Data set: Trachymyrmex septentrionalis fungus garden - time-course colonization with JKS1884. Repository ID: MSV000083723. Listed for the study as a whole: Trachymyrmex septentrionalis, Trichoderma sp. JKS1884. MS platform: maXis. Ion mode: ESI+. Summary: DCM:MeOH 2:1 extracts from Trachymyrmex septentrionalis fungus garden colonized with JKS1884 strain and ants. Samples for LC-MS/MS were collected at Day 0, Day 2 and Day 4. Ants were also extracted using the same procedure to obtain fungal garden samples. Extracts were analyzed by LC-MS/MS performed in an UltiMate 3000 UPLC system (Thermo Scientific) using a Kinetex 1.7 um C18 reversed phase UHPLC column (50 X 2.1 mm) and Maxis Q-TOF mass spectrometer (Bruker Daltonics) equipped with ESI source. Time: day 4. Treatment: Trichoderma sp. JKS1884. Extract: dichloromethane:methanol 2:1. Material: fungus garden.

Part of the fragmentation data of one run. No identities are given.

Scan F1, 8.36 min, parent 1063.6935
1063.6926;999 / 903.5806;220 / 904.5891;129 / 933.5525;124 / 589.3349;89 / 917.5986;82 / 934.5649;82 / 1061.6759;79 / 773.4475;76 / 603.3481;72 / 901.5928;71 / 627.3538;71 / 743.4672;70 / 755.4429;67 / 613.3345;67 / 975.6014;55 / 757.4860;52 / 739.4509;52 / 787.4556;51 / 741.4602;50 / 601.3394;50 / 771.4738;49 / 813.4819;48 / 587.3490;48 / 643.3464;47 / 641.3668;47 / 629.3597;46 / 902.5750;45

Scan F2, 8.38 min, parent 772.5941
184.0742;999 / 300.2887;253 / 292.2612;154 / 275.2383;113 / 274.2545;79 / 257.2264;78 / 185.0783;73 / 574.5176;62 / 592.5284;50 / 301.2927;47 / 282.2799;38 / 138.0942;38 / 310.2713;35 / 245.2245;35 / 145.1042;33 / 280.2648;29 / 276.2366;29 / 293.2651;29 / 556.5042;27 / 273.2245;25 / 575.5161;23 / 247.2409;23 / 131.0897;19 / 133.1018;19 / 364.3197;19 / 135.1216;18 / 231.2098;17 / 109.1046;17

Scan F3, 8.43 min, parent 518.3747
361.1916;999 / 417.2538;371 / 305.1302;263 / 362.1956;218 / 473.3150;120 / 418.2583;102 / 249.0686;66 / 306.1331;37 / 474.3185;31 / 363.1988;26 / 419.2618;16

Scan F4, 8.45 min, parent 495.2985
495.2978;999 / 242.2878;11 / 215.1258;7 / 221.1091;7 / 256.3053;7 / 268.2984;7 / 212.2400;5 / 163.1552;5

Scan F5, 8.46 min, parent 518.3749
361.1913;999 / 305.1298;329 / 417.2538;321 / 362.1957;190 / 473.3182;90 / 418.2594;78 / 249.0677;68 / 306.1358;57 / 363.1977;27 / 474.3344;26 / 419.2595;16 / 270.3145;15 / 247.1328;13 / 361.1082;11

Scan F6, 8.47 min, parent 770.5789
184.0750;999 / 138.0939;211 / 290.2462;168 / 420.3448;136 / 273.2236;110 / 300.2917;100 / 156.1039;66 / 282.2805;66 / 438.3529;52 / 261.2248;51 / 291.2321;48 / 402.3331;39 / 185.0774;37 / 278.2477;37 / 390.3368;37 / 308.2554;35 / 572.5009;35 / 276.2675;34 / 274.2263;33 / 439.3563;33 / 133.1051;33 / 255.2068;33 / 139.0940;33 / 121.0687;30 / 272.2350;26 / 421.3511;25 / 105.0767;25 / 127.0412;24

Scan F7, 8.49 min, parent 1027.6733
1027.6718;999 / 869.5798;998 / 781.4810;961 / 941.5937;923 / 335.2200;707 / 629.3705;686 / 939.5813;591 / 717.4553;530 / 741.4520;509 / 851.5620;502 / 757.4877;486 / 669.3898;473 / 940.5752;431 / 683.4457;418 / 782.4911;399 / 901.5569;385 / 653.3738;378 / 557.3381;353 / 729.4669;346 / 739.4709;341 / 389.2286;332 / 517.2827;321 / 701.4596;320 / 109.1055;314 / 942.6010;309 / 587.3525;302 / 445.2556;300 / 253.0707;300

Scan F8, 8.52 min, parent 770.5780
184.0751;999 / 290.2476;318 / 138.0949;314 / 420.3472;233 / 300.2886;155 / 273.2205;125 / 156.1032;94 / 438.3588;90 / 291.2311;75 / 572.5012;71 / 308.2565;66 / 421.3499;65 / 590.5128;65 / 245.2247;64 / 390.3373;55 / 402.3316;48 / 282.2761;45 / 313.2743;45 / 342.2994;45 / 262.2537;42 / 272.2365;38 / 121.0685;37 / 301.2909;36 / 135.1201;35 / 261.2217;34 / 231.2096;32 / 133.1062;31 / 433.2415;29

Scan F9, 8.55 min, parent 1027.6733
1027.6732;999 / 536.6134;675 / 939.5745;511 / 941.5867;461 / 629.3607;409 / 335.2202;388 / 741.4643;378 / 940.5948;334 / 755.4725;324 / 942.6032;301 / 643.3875;289 / 627.3771;277 / 899.5741;267 / 639.3887;262 / 571.3625;257 / 317.2128;250 / 781.4908;249 / 537.6147;247 / 587.3494;246 / 727.4698;245 / 265.1447;240 / 723.4434;240 / 559.3299;232 / 683.4481;231 / 779.4867;229 / 901.5578;227 / 867.5682;227 / 769.4740;225

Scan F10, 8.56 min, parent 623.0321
623.0316;999 / 540.0038;920 / 477.9884;401 / 558.0145;327 / 393.9692;225 / 475.9911;218 / 455.9848;159 / 413.9742;148 / 415.9702;142 / 541.0048;102 / 331.9535;83 / 351.9576;80 / 620.7040;71 / 289.9417;66 / 457.9838;64 / 478.9898;54 / 353.9526;53 / 291.9382;52 / 451.3364;47 / 290.9268;45 / 373.9634;44 / 395.9671;39 / 559.0198;38 / 329.9577;34

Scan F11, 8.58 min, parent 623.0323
623.0322;999 / 540.0064;945 / 477.9889;360 / 558.0167;327 / 393.9690;196 / 475.9923;195 / 455.9866;163 / 413.9744;160 / 415.9711;146 / 331.9539;110 / 541.0076;100 / 620.7057;75 / 289.9420;67 / 353.9548;65 / 351.9579;65 / 457.9803;56 / 395.9648;50 / 478.9908;45

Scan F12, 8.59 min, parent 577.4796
577.4789;999 / 493.4167;67 / 494.4225;41 / 295.3049;25 / 109.1057;18 / 284.3318;18 / 575.4109;17 / 323.3234;17 / 99.1157;17 / 326.3715;16 / 119.0921;15 / 270.3176;15 / 267.2617;14 / 340.3980;13 / 173.1296;12 / 268.3125;12 / 285.3335;12 / 575.5009;11 / 313.2240;10 / 560.4998;10 / 111.0859;9 / 115.1139;9 / 175.1503;9 / 328.3906;9 / 165.0966;9 / 187.1550;9 / 331.2164;9 / 159.1004;9

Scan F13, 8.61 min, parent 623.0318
540.0049;999 / 623.0315;952 / 558.0169;361 / 477.9877;357 / 393.9700;219 / 475.9924;203 / 455.9852;195 / 415.9715;146 / 413.9763;128 / 541.0057;128 / 331.9519;105 / 351.9606;78 / 620.7043;77 / 457.9830;71 / 289.9435;59 / 395.9657;56 / 353.9527;50 / 287.9470;47 / 291.9392;47 / 478.9841;44 / 269.9388;44 / 329.9581;42 / 507.3661;41 / 351.2497;38

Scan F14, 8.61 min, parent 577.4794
577.4789;999 / 270.3185;420 / 277.2147;213 / 109.1057;195 / 575.4178;185 / 125.1014;176 / 247.2400;158 / 562.6172;154 / 295.3004;150 / 267.2690;143 / 149.1361;130 / 159.1220;126 / 323.3255;120 / 324.3636;119 / 376.2488;102 / 163.0816;96 / 131.0899;95 / 173.1403;90 / 130.0738;89 / 195.1171;88 / 272.2931;87 / 405.2743;87 / 574.6266;87 / 138.0939;86 / 271.3180;85 / 575.6263;83 / 268.2741;82 / 239.2389;80

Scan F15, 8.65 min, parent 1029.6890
941.5982;999 / 1029.6866;975 / 942.6017;654 / 853.5100;350 / 781.4879;343 / 629.3669;294 / 923.5855;217 / 943.6038;215 / 795.5015;208 / 335.2170;200 / 669.3965;184 / 782.4915;177 / 854.5107;169 / 869.5760;165 / 683.4390;162 / 613.3711;155 / 755.4768;155 / 763.4719;154 / 643.3832;152 / 757.4843;151 / 641.3674;149 / 739.4750;139 / 627.3860;129 / 717.4545;125 / 851.5653;125 / 779.5049;124 / 907.5953;121 / 571.3605;120

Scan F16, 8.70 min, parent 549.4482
549.4471;999 / 296.3306;283 / 267.2675;149 / 547.4338;90 / 534.5897;42 / 391.2072;40 / 447.2647;37 / 177.1307;32 / 229.1428;24 / 363.1738;24 / 392.2118;24 / 251.0464;24 / 109.1073;20 / 300.3140;18 / 284.3221;18 / 123.1208;17 / 297.3299;16 / 268.2714;16 / 319.2322;15 / 547.3611;15 / 324.3629;15 / 308.1154;14 / 282.3148;13 / 307.1069;13 / 535.6071;13 / 147.1177;13 / 275.2021;13 / 365.1660;12

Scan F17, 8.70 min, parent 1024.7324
941.5970;999 / 629.3646;973 / 741.4535;911 / 901.5581;887 / 589.3392;708 / 277.2168;692 / 261.2194;644 / 109.1061;606 / 121.1052;571 / 813.4749;539 / 755.4636;473 / 883.5573;467 / 147.1194;455 / 135.1187;442 / 139.1131;432 / 683.4445;426 / 601.3329;407 / 643.3782;382 / 275.1991;381 / 685.4451;374 / 723.4523;374 / 119.0915;363 / 571.3541;358 / 163.1499;352 / 105.0773;351 / 259.2048;350 / 613.3703;350 / 603.3505;336

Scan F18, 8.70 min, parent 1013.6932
925.6028;999 / 1013.6951;785 / 926.6082;478 / 837.5204;290 / 741.4852;206 / 907.5891;190 / 867.5867;188 / 927.6103;182 / 781.4899;179 / 853.5911;162 / 335.2132;159 / 557.3519;147 / 755.5048;145 / 765.4910;139 / 885.5640;138 / 742.4850;128 / 797.4839;128 / 869.5866;128 / 766.4887;127 / 573.3658;127 / 908.6092;126 / 769.4866;124 / 795.5065;124 / 611.3558;123 / 615.3586;120 / 517.3392;119 / 683.4490;116 / 685.4120;116

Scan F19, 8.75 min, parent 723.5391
635.4490;999 / 301.1272;578 / 723.5418;464 / 636.4519;393 / 483.3293;330 / 705.5242;286 / 367.2799;175 / 323.2580;153 / 497.3401;127 / 184.0756;125 / 637.4578;125 / 241.1069;123 / 213.0750;119 / 197.0812;112 / 339.2494;108 / 385.2194;101 / 706.5332;95 / 607.4536;92 / 285.1269;87 / 198.0886;82 / 169.0495;79 / 411.3059;79 / 539.3895;77 / 242.1084;75 / 594.4341;70 / 511.3628;66 / 525.3746;65 / 484.3348;62

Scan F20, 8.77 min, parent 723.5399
635.4448;999 / 301.1243;679 / 723.5340;563 / 483.3248;365 / 595.4247;337 / 636.4550;290 / 705.5217;230 / 228.0984;221 / 553.4075;211 / 594.4458;199 / 213.0752;178 / 511.3661;178 / 706.5342;174 / 385.2112;166 / 276.2641;142 / 302.1271;138 / 111.0437;136 / 180.1150;127 / 323.2572;126 / 525.3686;124 / 197.0819;118 / 299.1482;118 / 409.3123;116 / 497.3458;116 / 428.2577;112 / 173.1181;111 / 484.3346;107 / 721.4800;107

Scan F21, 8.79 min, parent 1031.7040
1031.7029;999 / 943.6140;899 / 944.6147;559 / 1029.6875;245 / 945.6201;206 / 769.4879;199 / 335.2191;191 / 629.3636;188 / 857.5739;170 / 901.5626;154 / 783.5013;150 / 755.4697;143 / 617.3671;143 / 405.2209;141 / 587.3534;134 / 941.6033;129 / 813.4752;126 / 643.3770;121 / 813.5752;120 / 533.3391;116 / 445.2539;116 / 333.2027;116 / 531.3254;111 / 757.4910;109 / 925.6039;108 / 517.3464;108 / 871.5925;108 / 855.5314;107

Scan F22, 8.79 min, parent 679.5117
591.4225;999 / 257.1003;378 / 679.5100;376 / 439.3034;355 / 592.4255;351 / 661.5002;211 / 662.5042;135 / 593.4280;85 / 550.4176;83 / 495.3634;82 / 184.0755;81 / 367.2786;78 / 453.3169;78 / 197.0796;73 / 509.3756;64 / 383.2381;62 / 341.1944;58 / 563.4306;55 / 481.3507;55 / 323.2547;55 / 467.3352;55 / 539.3953;50 / 579.4238;50 / 440.3058;48 / 198.0840;47 / 663.5052;42 / 153.0535;41 / 339.2495;41

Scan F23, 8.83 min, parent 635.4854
547.3962;999 / 548.3992;331 / 395.2758;251 / 617.4746;239 / 635.4854;230 / 213.0745;206 / 618.4787;104 / 519.4004;67 / 495.3655;63 / 409.2908;63 / 549.4022;60 / 323.2548;55 / 396.2777;55 / 535.3959;54 / 506.3929;52 / 465.3520;52 / 451.3383;46 / 505.3843;37 / 377.1923;37 / 437.3232;34 / 169.0499;31 / 184.0722;31 / 153.0552;30 / 423.3079;29 / 517.3874;24 / 154.0625;23 / 197.0795;23 / 619.4819;22

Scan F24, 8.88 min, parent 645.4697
515.3357;999 / 331.2256;409 / 516.3370;317 / 207.0990;218 / 645.4752;101 / 319.1531;90 / 403.2461;88 / 332.2296;75 / 319.2300;52 / 437.4359;46 / 517.3311;45 / 221.1139;43 / 317.2075;41 / 275.1639;41 / 208.1007;38 / 643.4702;38 / 277.2054;38 / 235.1366;31 / 627.4620;30 / 471.3558;29 / 320.1527;27 / 518.3498;27 / 628.4697;26 / 643.5367;25 / 337.2254;25 / 375.2079;25 / 121.1051;25 / 335.2123;25

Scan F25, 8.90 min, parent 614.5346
239.1666;999 / 199.1348;978 / 261.2203;664 / 277.2152;514 / 240.1709;398 / 305.2471;390 / 163.1507;352 / 183.1393;327 / 135.1202;297 / 259.2050;237 / 283.1833;231 / 321.2363;229 / 119.0885;205 / 123.0840;204 / 169.1253;197 / 147.1202;189 / 149.1365;178 / 133.1060;173 / 306.2466;171 / 262.2274;170 / 243.1588;168 / 109.1066;162 / 193.1246;160 / 159.1171;157 / 278.2178;157 / 175.1480;146 / 243.2064;146 / 145.1004;140

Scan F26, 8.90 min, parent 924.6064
453.3051;999 / 368.2529;792 / 751.4730;379 / 454.3068;259 / 666.4133;250 / 752.4717;210 / 269.1855;194 / 567.3503;170 / 369.2545;170 / 212.1640;169 / 340.2605;143 / 510.3244;111 / 922.0152;110 / 568.3583;106 / 521.8315;104 / 169.1260;98 / 187.1349;90 / 127.1167;72 / 667.4202;72 / 776.4882;70 / 522.3381;67 / 151.1143;65 / 184.1736;63 / 270.2173;58 / 242.1510;57 / 354.4089;50 / 455.2629;49 / 808.4963;47

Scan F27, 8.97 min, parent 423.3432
423.3432;999 / 239.1630;131 / 95.0906;72 / 421.3622;67 / 338.3777;43 / 109.1056;41 / 241.1947;26 / 356.3832;25 / 167.0948;25 / 135.1208;24 / 108.0951;24 / 145.1038;24 / 323.2847;23 / 144.0929;22 / 178.1694;22 / 406.4565;22 / 187.1074;22 / 421.3170;22 / 121.0680;21 / 365.3585;21 / 115.0803;21 / 224.1511;21 / 211.1492;21 / 155.1663;20 / 170.1011;20 / 123.1258;20 / 420.3911;20 / 309.1635;20

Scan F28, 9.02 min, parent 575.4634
575.4612;999 / 363.1721;167 / 419.2345;59 / 573.4531;53 / 307.1071;36 / 326.3779;33 / 475.2929;20 / 351.2437;17 / 297.2375;16 / 109.1049;16 / 463.3334;16 / 311.1876;15 / 331.2190;15 / 185.1271;14 / 365.1883;14 / 241.1967;13 / 277.2085;13 / 282.2769;13 / 123.0843;12 / 183.1181;12 / 129.0727;12 / 161.1437;12 / 251.0589;12 / 105.0756;12 / 323.3146;12 / 270.3184;11 / 133.1071;11 / 164.0751;10

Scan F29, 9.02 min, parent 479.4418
479.4417;999 / 228.2694;494 / 328.3577;369 / 356.3867;284 / 251.0465;219 / 256.2999;183 / 284.3328;154 / 310.3152;145 / 309.1080;132 / 226.2000;125 / 257.2920;123 / 300.2845;114 / 265.1659;112 / 252.0520;110 / 347.2643;107 / 365.1639;107 / 149.1035;105 / 240.1288;101 / 357.3929;100 / 404.3840;100 / 149.1341;98 / 277.2170;96 / 363.3451;96

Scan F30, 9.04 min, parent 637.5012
535.3966;999 / 213.0740;320 / 395.2778;298 / 536.4008;290 / 637.4987;204 / 619.4884;124 / 537.4079;103 / 507.3673;83 / 396.2771;80 / 465.3604;79 / 409.2913;72 / 437.3227;68 / 634.6917;64 / 323.2579;57 / 547.3984;53 / 451.3459;49 / 493.3901;47 / 620.5016;47 / 635.4805;45 / 227.0925;44 / 549.4173;43 / 214.0798;41 / 295.2188;39 / 365.1892;37 / 249.1475;36 / 339.2144;36 / 197.0770;35 / 423.3068;34

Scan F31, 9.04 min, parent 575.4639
575.4608;999 / 573.4489;199 / 105.0756;38 / 317.2064;27 / 326.3759;27 / 119.0966;26 / 175.1491;25 / 187.1198;20 / 277.2113;20 / 297.2396;20 / 437.3025;20 / 173.1365;19 / 187.1477;19 / 403.3711;19 / 354.3998;17 / 475.2914;16 / 363.1805;13 / 259.1701;12 / 123.1236;12 / 373.1854;12 / 403.2325;12 / 195.1335;11 / 209.0294;11 / 463.3305;11 / 189.1451;11 / 204.1112;11 / 268.9771;11 / 419.2216;11

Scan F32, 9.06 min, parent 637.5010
213.0748;999 / 535.3970;716 / 395.2758;693 / 637.5027;464 / 465.3539;229 / 619.4891;200 / 396.2794;191 / 536.3998;191 / 409.2906;168 / 323.2566;154 / 214.0778;129 / 169.0495;126 / 339.2148;125 / 620.4899;121 / 507.3622;108 / 437.3230;103 / 184.0718;88 / 154.0624;86 / 297.1631;86 / 153.0535;85 / 423.3069;84 / 495.3675;80 / 197.0808;79 / 466.3587;70 / 279.2328;65 / 198.0850;64 / 634.6929;61 / 295.2289;51

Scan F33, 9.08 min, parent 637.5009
213.0737;999 / 395.2753;786 / 637.4995;306 / 396.2791;164 / 323.2562;159 / 409.2922;150 / 465.3539;142 / 169.0499;129 / 184.0713;127 / 197.0795;125 / 619.4879;118 / 423.3072;109 / 153.0552;103 / 535.3950;101 / 214.0773;100 / 154.0619;99 / 437.3214;98 / 495.3645;97 / 339.2134;91 / 198.0859;77 / 297.1670;76 / 620.4932;72 / 140.0481;64 / 295.2258;64 / 279.2280;63 / 507.3691;49 / 466.3543;48 / 451.3381;46

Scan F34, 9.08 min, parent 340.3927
340.3926;999 / 338.3407;146 / 320.3281;28 / 300.2870;15 / 96.0936;13 / 109.1051;11 / 282.3104;6 / 121.1057;6 / 306.3173;5

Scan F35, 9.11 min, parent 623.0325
540.0066;999 / 623.0320;987 / 477.9880;448 / 558.0168;413 / 475.9933;244 / 393.9694;243 / 455.9869;184 / 415.9720;134 / 413.9751;129 / 620.7059;127 / 541.0103;119 / 331.9501;106 / 289.9431;82 / 351.9586;80 / 457.9778;67 / 291.9382;66 / 478.9887;63 / 559.0191;61 / 269.9375;52 / 373.9622;51 / 287.9477;51 / 290.9264;48 / 333.9477;46 / 125.9976;41 / 395.9662;41 / 311.9485;40 / 352.9417;38 / 353.9557;38

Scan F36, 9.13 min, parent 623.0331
623.0314;999 / 540.0046;875 / 477.9887;383 / 558.0153;272 / 393.9695;218 / 475.9937;212 / 455.9840;196 / 415.9718;136 / 620.7045;131 / 413.9769;130 / 331.9554;113 / 541.0054;108 / 351.9575;71 / 289.9435;67 / 457.9828;61 / 373.9649;46 / 353.9539;46 / 621.5043;42 / 269.9349;42 / 395.9680;42 / 352.9402;41 / 329.9584;40 / 247.9308;39 / 290.9297;38 / 559.0209;38 / 349.9672;35

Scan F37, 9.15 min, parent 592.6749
592.6738;999 / 351.2500;301 / 169.0497;249 / 575.4663;89 / 421.3282;78 / 365.2661;70 / 393.2957;59 / 491.3724;47 / 253.1420;46 / 451.3368;46 / 379.2815;45 / 352.2526;44 / 193.1200;35 / 295.1870;35 / 279.2286;34 / 590.6641;32 / 140.0465;28 / 154.0625;28 / 170.0518;25 / 576.4704;24 / 422.3323;22 / 463.3351;22 / 207.1706;20 / 492.3670;17 / 407.3120;16 / 110.0352;16 / 452.3360;15 / 251.1976;14

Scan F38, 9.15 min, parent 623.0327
540.0056;999 / 623.0319;958 / 477.9886;354 / 558.0146;351 / 393.9685;233 / 455.9875;198 / 475.9924;194 / 541.0072;125 / 415.9715;119 / 413.9754;111 / 620.7043;88 / 331.9542;87 / 351.9607;86 / 289.9459;68 / 478.9807;64 / 287.9486;57 / 353.9538;49 / 457.9839;48 / 559.0170;47 / 391.9776;43 / 395.9675;42 / 290.9225;41 / 371.9684;41 / 311.9471;38 / 494.0031;38 / 621.4963;36 / 463.3408;35

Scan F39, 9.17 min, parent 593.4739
463.3388;999 / 351.2513;601 / 169.0486;473 / 464.3426;304 / 593.4727;220 / 575.4655;215 / 421.3281;139 / 352.2544;128 / 365.2659;127 / 451.3368;120 / 393.2958;110 / 576.4675;100 / 295.1895;94 / 379.2802;72 / 293.1358;70 / 422.3393;56 / 140.0470;53 / 465.3469;53 / 591.6647;44 / 207.1736;42 / 253.1420;39 / 491.3682;38 / 452.3397;37 / 279.2322;36 / 590.6480;33 / 153.0546;30 / 407.3180;29 / 237.1488;26

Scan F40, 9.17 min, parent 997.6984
909.6057;999 / 997.6965;829 / 821.5209;695 / 910.6194;565 / 335.2182;519 / 781.4879;436 / 822.5228;361 / 317.2071;357 / 645.3976;333 / 779.5062;324 / 757.4923;306 / 739.4782;305 / 628.3931;301 / 597.3740;299 / 685.4603;289 / 627.3893;282 / 891.5950;282 / 911.6172;281 / 727.4855;279 / 669.3969;269 / 751.4832;255 / 667.4503;252 / 505.2809;248 / 892.5979;239 / 321.1634;239 / 629.3960;237 / 740.4913;234 / 253.0674;229

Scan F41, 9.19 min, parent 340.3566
340.3563;999 / 338.3389;21

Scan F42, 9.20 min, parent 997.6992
781.4885;999 / 909.6100;810 / 629.3687;654 / 669.3963;585 / 997.6994;562 / 782.4944;540 / 869.5784;540 / 757.4852;453 / 910.6161;448 / 335.2177;445 / 763.4806;407 / 851.5674;383 / 557.3435;346 / 739.4767;332 / 685.4619;331 / 670.3989;275 / 852.5653;274 / 630.3692;247 / 821.5139;247 / 758.4946;244 / 891.5944;242 / 740.4779;240 / 870.5839;234 / 445.2567;232 / 317.2089;195 / 641.3651;189 / 699.4516;189 / 652.3917;183

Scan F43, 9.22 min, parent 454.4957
300.3254;999 / 301.3283;237 / 187.0378;138 / 282.3166;71 / 188.0427;29 / 302.3326;17 / 283.3295;16 / 300.2741;15 / 366.4047;12 / 95.0923;10

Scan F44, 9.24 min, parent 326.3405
326.3383;999 / 309.3300;75 / 177.0866;70 / 133.1062;63 / 248.9799;58 / 282.2086;54 / 324.3593;54 / 96.0944;54 / 310.3093;46 / 195.1441;46 / 250.2047;45 / 308.3356;43 / 324.2035;43

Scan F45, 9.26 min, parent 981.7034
893.6133;999 / 894.6155;615 / 781.5276;429 / 981.7003;418 / 875.6000;316 / 741.4860;287 / 669.4778;256 / 805.5386;244 / 963.6938;212 / 335.2197;205 / 876.6047;204 / 806.5270;196 / 764.5108;185 / 742.4931;174 / 723.4784;172 / 581.3828;166 / 629.3989;164 / 895.6304;162 / 724.4942;145 / 753.4942;133 / 711.4792;130 / 317.2079;129 / 657.4033;124 / 319.2240;122 / 782.5292;121 / 964.6954;121 / 517.3548;121 / 557.3768;119

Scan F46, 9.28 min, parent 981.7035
893.6038;999 / 894.6224;645 / 981.7035;627 / 741.4905;445 / 669.4724;415 / 765.4884;412 / 629.4059;375 / 875.6086;364 / 335.2217;358 / 853.5742;327 / 854.5927;309 / 753.5060;303 / 782.5207;297 / 611.3915;293 / 724.4888;260 / 581.3832;256 / 723.4822;250 / 319.2259;239 / 781.5808;238 / 963.6921;232 / 764.5194;228 / 573.3734;224 / 805.5284;217 / 781.5287;215 / 851.6012;214 / 616.3878;212 / 685.4758;210 / 589.3705;200

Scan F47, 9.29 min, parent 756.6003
276.2675;999 / 277.2696;232 / 259.2426;172 / 184.0742;166 / 300.2875;126 / 576.5299;95 / 559.5212;94 / 558.5194;92 / 294.2807;87 / 560.5371;80 / 301.2888;76 / 396.3611;67 / 108.0853;57 / 366.3442;55 / 219.2119;54 / 247.2396;51 / 149.1349;48 / 233.2315;41 / 260.2430;37 / 617.6002;37 / 338.3046;32 / 738.5988;32 / 127.0466;32 / 175.1439;32 / 135.1226;31 / 133.0863;29 / 105.0731;28 / 511.4102;27

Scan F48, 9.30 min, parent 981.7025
853.5800;999 / 741.4932;932 / 893.6100;798 / 981.7107;752 / 765.4933;687 / 701.4642;646 / 854.5900;561 / 894.6179;553 / 891.5971;438 / 781.5173;370 / 835.5732;353 / 836.5746;300 / 742.4940;294 / 766.4944;288 / 753.4925;280 / 685.4605;267 / 317.2066;256 / 875.6061;253 / 541.3506;247 / 713.4655;239 / 799.5034;217 / 335.2156;215 / 651.4589;207 / 723.4871;202 / 597.3732;196 / 319.2283;193 / 963.6784;180 / 764.5174;180

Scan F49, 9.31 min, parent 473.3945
473.3944;999 / 105.0807;85 / 147.1196;78 / 95.0573;66 / 121.1097;65 / 395.3969;59 / 215.1399;58 / 118.0896;57 / 209.2257;53 / 189.1680;50 / 471.4333;50 / 231.2178;49 / 143.0853;48 / 302.2753;44 / 221.1447;42

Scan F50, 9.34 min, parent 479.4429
479.4428;999 / 284.3286;46 / 228.2690;38 / 137.1002;36 / 95.0907;36 / 133.1041;35 / 119.0887;33 / 256.2988;33 / 363.3625;32 / 312.3683;31 / 356.3850;31 / 225.1116;28 / 282.9886;28 / 187.1470;28 / 476.8495;27 / 121.1041;27 / 283.3242;26 / 413.4122;26 / 207.0968;23 / 141.0947;23 / 368.4023;23 / 431.4120;22 / 253.0431;21 / 226.2143;21 / 267.1201;20

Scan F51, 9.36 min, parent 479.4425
479.4432;999 / 256.3008;117 / 328.3594;77 / 149.1385;72 / 121.1046;70 / 284.3253;68 / 257.3047;67 / 160.1203;66 / 173.1422;61 / 295.2999;58 / 137.1364;57 / 282.3057;57 / 271.0525;56 / 274.2421;56 / 189.1624;55 / 190.0714;53 / 228.2471;53 / 159.1204;52 / 447.3877;50 / 430.4206;48 / 167.0760;47 / 356.4182;47 / 356.3878;46 / 368.3680;46 / 136.1209;44 / 309.0969;44 / 477.3551;44
